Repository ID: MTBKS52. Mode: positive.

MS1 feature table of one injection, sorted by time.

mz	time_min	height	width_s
509.485	14.72	1.8e1	4
165.987	14.73	1.8e1	4
428.428	14.73	1.1e1	4
663.656	14.73	1.0e1	4
528.537	14.73	9.3e0	4
562.529	14.74	2.8e1	4
506.266	14.74	2.5e1	6
504.454	14.74	2.3e1	5
560.505	14.74	2.1e1	4
619.601	14.74	1.5e1	4
313.897	14.74	9.7e0	4
184.981	14.75	6.0e1	4
141.983	14.75	4.0e1	7
606.596	14.75	2.9e1	4
594.583	14.75	2.8e1	8
516.453	14.75	1.7e1	4
539.531	14.75	1.6e1	6
137.965	14.75	1.2e1	5
564.537	14.76	3.9e1	4
580.575	14.76	3.0e1	9
608.606	14.76	2.8e1	5
526.518	14.76	2.4e1	3
502.421	14.76	1.6e1	5
158.961	14.76	1.1e1	5
592.565	14.77	3.5e1	11
467.272	14.77	2.7e1	4
646.617	14.77	2.2e1	6
621.603	14.77	2.1e1	3
647.631	14.77	1.5e1	6
113.965	14.77	9.1e0	5
510.492	14.77	3.4e1	5
566.543	14.77	3.3e1	4
578.553	14.77	2.8e1	11
485.285	14.77	2.3e1	8
618.595	14.77	2.1e1	6
241.884	14.77	1.8e1	4
688.661	14.77	1.5e1	6
101.005	14.77	1.3e1	15
522.495	14.78	4.3e1	5
604.577	14.78	3.3e1	11
512.506	14.78	2.6e1	5
616.567	14.78	2.3e1	7
478.448	14.78	1.9e1	4
519.459	14.78	1.3e1	5
620.602	14.79	3.3e1	7
284.906	14.79	2.9e1	8
648.631	14.79	2.1e1	14
619.594	14.79	2.0e1	3
676.653	14.79	1.8e1	5
508.479	14.80	3.9e1	8
650.649	14.80	2.2e1	2
311.259	14.80	1.6e1	4
635.618	14.80	1.5e1	4
223.987	14.81	3.4e1	10
559.512	14.81	9.8e0	6
182.965	14.82	4.7e1	5
532.474	14.82	2.5e1	3
662.652	14.82	2.1e1	6
570.490	14.82	2.1e1	3
602.565	14.82	1.7e1	4
101.964	14.82	9.1e0	11
514.427	14.82	9.1e0	3
480.446	14.82	3.4e1	6
530.470	14.82	2.2e1	5
523.496	14.82	1.5e1	3
645.601	14.82	1.4e1	3
256.908	14.82	1.3e1	4
494.473	14.83	3.8e1	5
526.525	14.83	2.6e1	4
539.193	14.83	2.3e1	4
493.432	14.83	1.2e1	5
567.581	14.84	2.1e1	5
495.465	14.84	2.0e1	5
468.445	14.85	2.4e1	5
138.976	14.85	1.7e1	11
689.688	14.85	1.0e1	4
588.543	14.86	2.7e1	6
624.636	14.86	2.7e1	5
314.269	14.86	1.9e1	5
549.513	14.86	1.9e1	3
609.617	14.86	1.7e1	6
140.995	14.87	4.7e1	3
483.467	14.87	1.7e1	7
519.482	14.87	1.4e1	4
592.574	14.88	4.8e1	9
550.525	14.88	4.3e1	12
536.512	14.88	3.9e1	3
546.504	14.88	3.2e1	10
630.588	14.88	2.7e1	8
705.701	14.88	1.2e1	7
245.876	14.88	3.7e1	6
622.629	14.88	3.3e1	4
656.584	14.88	1.5e1	5
520.481	14.89	4.4e1	9
112.516	14.89	3.6e1	8
245.882	14.89	2.3e1	6
533.505	14.89	1.5e1	5
182.961	14.90	4.6e1	6
694.697	14.90	9.7e0	5
524.510	14.91	3.5e1	8
588.532	14.91	2.4e1	3
498.493	14.91	2.3e1	12
481.462	14.91	1.8e1	5
525.525	14.91	1.7e1	3
468.454	14.92	3.0e1	8
485.286	14.92	1.9e1	4
453.789	14.92	1.7e1	5
663.650	14.92	1.7e1	7
493.457	14.92	1.6e1	4
692.680	14.92	1.6e1	5
452.415	14.92	1.4e1	6
355.279	14.92	9.1e0	3
146.981	14.92	9.1e0	4
534.489	14.93	4.3e1	4
606.579	14.93	4.1e1	4
480.450	14.93	3.5e1	18
157.081	14.93	3.4e1	3
660.628	14.93	3.1e1	4
454.437	14.93	2.0e1	4
603.563	14.93	1.6e1	7
635.616	14.93	1.5e1	5
499.493	14.93	1.5e1	4
114.011	14.93	1.4e1	5
559.521	14.93	1.0e1	5
606.598	14.93	3.7e1	8
142.991	14.93	3.2e1	4
504.441	14.93	2.9e1	6
535.508	14.93	2.3e1	7
612.617	14.93	2.1e1	4
490.435	14.93	2.0e1	5
647.617	14.93	1.9e1	9
718.723	14.93	8.3e0	6
560.509	14.94	4.1e1	10
686.636	14.94	2.0e1	4
640.644	14.94	1.3e1	4
643.577	14.94	1.1e1	4
648.637	14.95	2.9e1	8
547.495	14.95	1.9e1	4
691.447	14.95	1.1e1	4
101.070	14.96	3.5e1	17
528.436	14.96	1.3e1	3
510.494	14.97	5.0e1	7
578.558	14.97	4.9e1	10
594.581	14.97	4.3e1	11
590.562	14.97	3.6e1	6
646.614	14.97	3.4e1	5
508.267	14.97	3.4e1	15
618.591	14.97	3.3e1	6
563.520	14.97	2.2e1	3
577.550	14.97	2.0e1	11
505.257	14.97	1.9e1	4
100.956	14.97	1.8e1	3
675.654	14.97	1.6e1	5
508.480	14.98	5.9e1	6
494.463	14.98	5.1e1	12
522.489	14.98	4.9e1	3
572.510	14.98	2.9e1	9
533.485	14.98	1.9e1	3
637.634	14.98	1.4e1	4
592.572	14.98	4.5e1	4
622.619	14.98	3.6e1	5
620.612	14.98	3.5e1	6
241.884	14.98	2.2e1	6
661.634	14.98	1.8e1	9
639.656	14.98	1.4e1	3
562.528	14.99	4.4e1	14
518.457	14.99	4.3e1	5
554.551	14.99	4.3e1	8
546.492	14.99	3.7e1	4
634.612	14.99	3.3e1	11
553.549	14.99	2.6e1	4
710.639	14.99	1.5e1	2
464.424	14.99	1.5e1	4
532.488	15.00	3.1e1	3
490.440	15.00	1.5e1	5
522.497	15.01	5.7e1	3
512.504	15.01	4.7e1	9
245.880	15.01	3.8e1	4
636.634	15.01	3.0e1	4
468.444	15.01	2.7e1	4
466.431	15.01	2.2e1	7
485.493	15.01	1.0e1	5
639.157	15.01	9.1e0	4
604.570	15.02	4.2e1	6
642.578	15.02	3.2e1	4
548.515	15.03	5.3e1	8
574.519	15.03	3.8e1	3
672.641	15.03	2.9e1	4
686.655	15.03	2.1e1	4
100.960	15.03	2.0e1	5
514.528	15.03	1.5e1	8
543.195	15.03	1.3e1	4
146.979	15.04	2.6e1	6
690.672	15.04	2.1e1	5
704.692	15.04	1.4e1	5
584.628	15.04	1.3e1	4
588.552	15.04	4.5e1	5
470.466	15.04	2.2e1	4
561.513	15.04	2.2e1	14
244.879	15.04	2.0e1	5
